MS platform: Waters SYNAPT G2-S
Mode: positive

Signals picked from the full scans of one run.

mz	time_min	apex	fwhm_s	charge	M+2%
217.859	5.93	1.3e2	8	-	-
97.991	5.93	8.2e1	4	-	-
172.975	5.93	2.5e2	5	-	-
209.981	5.93	1.6e2	3	-	-
273.891	5.93	1.5e2	4	-	-
167.916	5.94	2.3e2	12	-	-
183.111	5.94	2.1e2	12	-	-
307.856	5.94	1.9e2	10	-	-
236.935	5.97	1.9e2	5	-	-
170.976	5.97	1.7e2	5	-	-
102.954	5.97	1.3e2	4	-	-
152.056	5.97	1.2e2	5	-	-
105.033	5.97	9.9e1	6	-	-
171.148	5.98	3.1e2	7	-	-
182.961	5.98	2.4e2	11	-	-
213.106	5.98	2.4e2	5	-	-
115.964	5.98	2.3e2	5	-	-
144.982	5.98	2.0e2	5	-	-
250.955	5.98	1.6e2	5	-	-
372.257	5.98	1.2e2	3	-	-
258.887	5.98	1.1e2	4	-	-
136.062	5.98	3.9e2	9	-	-
181.109	5.98	1.6e2	4	-	-
347.815	5.98	1.1e2	5	-	-
161.013	5.99	4.1e2	6	-	-
261.129	5.99	2.1e2	3	-	-
133.926	5.99	1.2e2	5	-	-
234.864	5.99	1.0e2	4	-	-
102.013	6.00	4.1e2	10	-	-
201.886	6.00	2.8e2	6	-	-
149.022	6.00	1.8e2	8	-	-
158.096	6.01	3.3e2	7	-	-
222.957	6.01	2.9e2	3	-	-
156.041	6.01	2.4e2	14	-	-
173.080	6.01	2.1e2	5	-	-
290.857	6.01	2.1e2	17	-	-
262.859	6.01	1.4e2	3	-	-
133.085	6.01	1.4e2	14	-	-
231.119	6.02	3.8e2	9	-	-
98.970	6.02	2.3e2	7	-	-
213.888	6.02	2.1e2	18	-	-
140.963	6.02	1.8e2	3	-	-
127.955	6.02	1.6e2	5	-	-
194.938	6.02	7.1e1	4	-	-
141.982	6.03	4.4e2	3	-	-
349.180	6.03	3.4e2	8	-	-
218.866	6.03	2.4e2	7	-	-
135.991	6.04	4.0e2	5	-	-
246.862	6.04	1.8e2	9	-	-
143.959	6.04	1.2e2	6	-	-
177.125	6.04	9.9e1	3	-	-
201.108	6.05	2.7e2	9	-	-
112.970	6.05	7.1e1	4	-	-
279.863	6.06	2.4e2	13	-	-
247.888	6.06	1.4e2	9	-	-
179.916	6.06	1.1e2	7	-	-
139.963	6.06	8.4e1	8	-	-
166.957	6.07	2.2e2	12	-	-
103.955	6.07	1.7e2	5	-	-
261.126	6.07	1.1e2	4	-	-
136.931	6.07	2.4e2	8	-	-
145.035	6.07	1.6e2	6	-	-
410.027	6.07	1.4e2	5	-	-
193.930	6.08	3.4e2	4	-	-
158.961	6.11	2.2e2	15	-	-
132.003	6.11	1.8e2	6	-	-
98.985	6.11	1.3e2	6	-	-
93.974	6.12	1.4e2	6	-	-
174.125	6.12	9.5e1	4	-	-
174.184	6.13	2.8e2	7	-	-
245.894	6.13	1.6e2	5	-	-
161.096	6.13	1.3e2	12	-	-
194.937	6.13	1.2e2	10	-	-
194.119	6.14	2.3e2	5	-	-
92.966	6.14	1.6e2	16	-	-
195.118	6.14	1.3e2	9	-	-
137.964	6.15	2.9e2	12	-	-
262.855	6.15	2.7e2	5	-	-
371.035	6.15	1.8e2	8	-	-
151.921	6.16	3.8e2	4	-	-
413.262	6.16	2.5e2	5	-	-
100.932	6.16	1.4e2	17	-	-
179.063	6.16	1.3e2	3	-	-
138.971	6.16	1.3e2	15	-	-
348.068	6.17	1.9e2	12	-	-
218.865	6.17	1.7e2	7	-	-
105.033	6.17	1.7e2	2	-	-
158.001	6.17	1.6e2	8	-	-
112.966	6.17	9.4e1	10	-	-
153.910	6.18	9.4e1	5	-	-
229.139	6.19	1.6e2	5	-	-
275.078	6.19	7.5e1	2	-	-
116.976	6.20	3.3e2	8	-	-
143.957	6.20	1.5e2	7	-	-
412.013	6.20	8.9e1	4	-	-
102.014	6.20	3.5e2	5	-	-
258.885	6.20	2.4e2	4	-	-
261.130	6.20	2.1e2	9	-	-
411.017	6.20	2.1e2	7	-	-
152.056	6.20	1.0e2	6	-	-
